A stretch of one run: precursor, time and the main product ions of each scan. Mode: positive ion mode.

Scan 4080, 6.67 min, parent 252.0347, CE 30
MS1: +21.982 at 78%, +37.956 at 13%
strong (>30%): 252.0347
medium (5-30%): 83.0218 148.0851 207.0144

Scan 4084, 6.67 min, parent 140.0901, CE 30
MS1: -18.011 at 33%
strong (>30%): 140.0902
medium (5-30%): 97.0843
weak (<5%): 119.1085

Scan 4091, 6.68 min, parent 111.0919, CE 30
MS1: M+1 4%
strong (>30%): 111.0919
medium (5-30%): 70.0653

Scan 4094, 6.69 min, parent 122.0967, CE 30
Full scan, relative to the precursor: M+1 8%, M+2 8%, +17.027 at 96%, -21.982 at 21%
strong (>30%): 122.0967
weak (<5%): 79.0543

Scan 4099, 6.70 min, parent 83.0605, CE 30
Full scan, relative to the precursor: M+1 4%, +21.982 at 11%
strong (>30%): 83.0605
weak (<5%): 56.0499

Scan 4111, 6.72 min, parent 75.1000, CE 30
strong (>30%): 75.0999
weak (<5%): 75.0553

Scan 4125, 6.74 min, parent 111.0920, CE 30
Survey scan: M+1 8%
strong (>30%): 111.0919
medium (5-30%): 70.0653

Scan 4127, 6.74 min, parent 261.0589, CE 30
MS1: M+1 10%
strong (>30%): 261.0590
weak (<5%): 198.2407

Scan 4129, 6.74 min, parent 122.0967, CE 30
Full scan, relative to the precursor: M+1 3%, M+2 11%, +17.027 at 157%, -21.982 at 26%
strong (>30%): 122.0968
weak (<5%): 79.0545

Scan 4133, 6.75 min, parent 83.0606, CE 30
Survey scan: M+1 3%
strong (>30%): 83.0606
weak (<5%): 56.0499

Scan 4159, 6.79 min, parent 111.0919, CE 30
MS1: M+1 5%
strong (>30%): 111.0919
medium (5-30%): 70.0653

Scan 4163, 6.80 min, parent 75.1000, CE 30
strong (>30%): 75.0999
weak (<5%): 58.0292

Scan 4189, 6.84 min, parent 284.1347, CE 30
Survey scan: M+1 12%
strong (>30%): 198.0189 218.2336 252.7802
medium (5-30%): 119.0322

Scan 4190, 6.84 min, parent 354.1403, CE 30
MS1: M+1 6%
strong (>30%): 162.0554
weak (<5%): 134.0601

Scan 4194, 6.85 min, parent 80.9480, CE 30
strong (>30%): 80.9482 81.0173 81.0531 81.0704

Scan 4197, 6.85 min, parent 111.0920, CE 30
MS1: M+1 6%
strong (>30%): 111.0919
medium (5-30%): 70.0654

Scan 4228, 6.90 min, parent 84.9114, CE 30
strong (>30%): 84.9114

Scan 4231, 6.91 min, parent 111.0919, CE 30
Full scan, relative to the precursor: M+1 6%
strong (>30%): 111.0919
medium (5-30%): 70.0653

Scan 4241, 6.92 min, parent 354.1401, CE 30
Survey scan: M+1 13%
strong (>30%): 162.0554

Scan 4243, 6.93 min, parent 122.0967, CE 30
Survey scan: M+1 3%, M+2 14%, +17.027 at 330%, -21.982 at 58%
strong (>30%): 122.0967
weak (<5%): 104.0701

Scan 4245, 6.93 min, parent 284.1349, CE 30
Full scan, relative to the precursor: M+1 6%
strong (>30%): 86.0965 143.1186 153.8278 228.8102

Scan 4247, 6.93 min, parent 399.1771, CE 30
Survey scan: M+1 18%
strong (>30%): 162.0553

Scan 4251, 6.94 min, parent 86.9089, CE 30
strong (>30%): 86.9089
weak (<5%): 70.0653 85.0444

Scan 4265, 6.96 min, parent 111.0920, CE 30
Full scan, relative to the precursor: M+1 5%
strong (>30%): 111.0920
medium (5-30%): 70.0654

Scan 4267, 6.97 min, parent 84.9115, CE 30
strong (>30%): 84.9115

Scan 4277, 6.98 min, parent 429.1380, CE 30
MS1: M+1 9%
strong (>30%): 429.1379
weak (<5%): 157.1128 229.1553 411.1288

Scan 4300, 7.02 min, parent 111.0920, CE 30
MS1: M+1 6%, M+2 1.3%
strong (>30%): 111.0919
medium (5-30%): 70.0653

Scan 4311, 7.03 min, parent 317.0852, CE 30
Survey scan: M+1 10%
strong (>30%): 317.0851
medium (5-30%): 198.6896
weak (<5%): 54.1177 64.0917 89.5788 90.2399 96.2699 97.7113 112.5225 142.7389

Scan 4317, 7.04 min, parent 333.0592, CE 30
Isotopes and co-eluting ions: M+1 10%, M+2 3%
strong (>30%): 333.0586
medium (5-30%): 53.5768 64.7679 71.1826 111.1558 157.2188 202.8022 232.7173 240.6510

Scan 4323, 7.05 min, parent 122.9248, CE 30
strong (>30%): 52.8622 69.7986 71.6428 97.3471

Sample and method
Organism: Homo sapiens
Acquired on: Thermo Q Exactive Plus Orbitrap
Time: time point 5
Method: HILIC, positive mode
Material: jejunum lumen supernatant
This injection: factor: Time point 5
Data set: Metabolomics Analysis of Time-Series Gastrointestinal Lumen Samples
